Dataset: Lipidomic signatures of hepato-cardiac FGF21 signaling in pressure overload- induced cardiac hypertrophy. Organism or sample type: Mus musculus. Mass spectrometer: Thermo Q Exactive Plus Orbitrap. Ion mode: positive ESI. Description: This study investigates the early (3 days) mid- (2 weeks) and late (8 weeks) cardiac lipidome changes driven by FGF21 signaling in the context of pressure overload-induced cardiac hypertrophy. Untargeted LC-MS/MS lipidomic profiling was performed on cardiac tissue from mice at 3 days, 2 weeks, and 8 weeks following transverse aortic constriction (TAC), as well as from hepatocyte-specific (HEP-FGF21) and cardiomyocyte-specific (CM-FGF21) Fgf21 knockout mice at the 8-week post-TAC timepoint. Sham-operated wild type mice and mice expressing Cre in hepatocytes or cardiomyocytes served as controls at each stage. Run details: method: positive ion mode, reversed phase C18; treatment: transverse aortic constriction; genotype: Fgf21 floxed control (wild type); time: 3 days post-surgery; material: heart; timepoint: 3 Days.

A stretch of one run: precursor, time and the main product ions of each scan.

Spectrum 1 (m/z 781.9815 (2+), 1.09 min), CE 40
strong (>30%): 781.980
medium (5-30%): 674.917 574.371 285.179 216.123 202.107 159.064 145.049 123.117 115.038
weak (<5%): 1265.753 865.115 699.412 574.864 533.331 500.341 398.267 367.259 324.216 311.194 298.201 187.110

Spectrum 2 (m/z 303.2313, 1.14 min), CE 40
strong (>30%): 303.230
medium (5-30%): 285.222 159.117 121.101 110.003 107.086 102.128 75.926

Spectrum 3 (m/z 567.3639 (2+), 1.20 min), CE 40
strong (>30%): 567.363 202.107 84.081
medium (5-30%): 526.323 285.180 284.185 145.049 123.117 102.092 81.070
weak (<5%): 526.826 485.286 324.216 284.683 228.123 227.139 184.133 166.159 102.128 99.044 95.086 79.055

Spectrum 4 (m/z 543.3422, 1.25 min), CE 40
strong (>30%): 59.061

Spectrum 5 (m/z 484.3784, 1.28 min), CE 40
strong (>30%): 484.378 482.112 431.711 336.409 173.133 133.086 89.060 88.113 60.082
medium (5-30%): 455.896

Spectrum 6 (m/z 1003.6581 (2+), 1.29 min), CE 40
strong (>30%): 1465.127 1003.656 518.326 184.073
medium (5-30%): 1455.843 519.328 423.364 252.513

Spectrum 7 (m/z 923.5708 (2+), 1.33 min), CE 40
strong (>30%): 923.568 216.123 202.107 159.065 145.049
medium (5-30%): 1588.867 1266.752 817.008 816.507 516.501 499.301 391.747 324.216 298.202 296.693 285.180 284.683 284.185 228.124 191.450 152.087 134.601

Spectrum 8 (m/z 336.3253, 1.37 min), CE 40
strong (>30%): 336.325 319.299 301.289 109.101 97.102 95.086 83.086 81.070 69.071 67.055 55.055
medium (5-30%): 135.116 133.101 123.117 121.101 119.086 107.086 105.070 93.071 91.055 79.055 57.071

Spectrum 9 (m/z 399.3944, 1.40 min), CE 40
strong (>30%): 336.326 299.160 296.295 215.074 199.073 156.998 111.045 85.029 71.086 69.071 57.071 55.055

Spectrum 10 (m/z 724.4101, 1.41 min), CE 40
strong (>30%): 88.113

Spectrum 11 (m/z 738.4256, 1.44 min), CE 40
strong (>30%): 102.128
medium (5-30%): 85.102 60.082

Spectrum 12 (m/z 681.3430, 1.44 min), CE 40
strong (>30%): 145.779 109.285 102.035 73.077 70.748 55.136
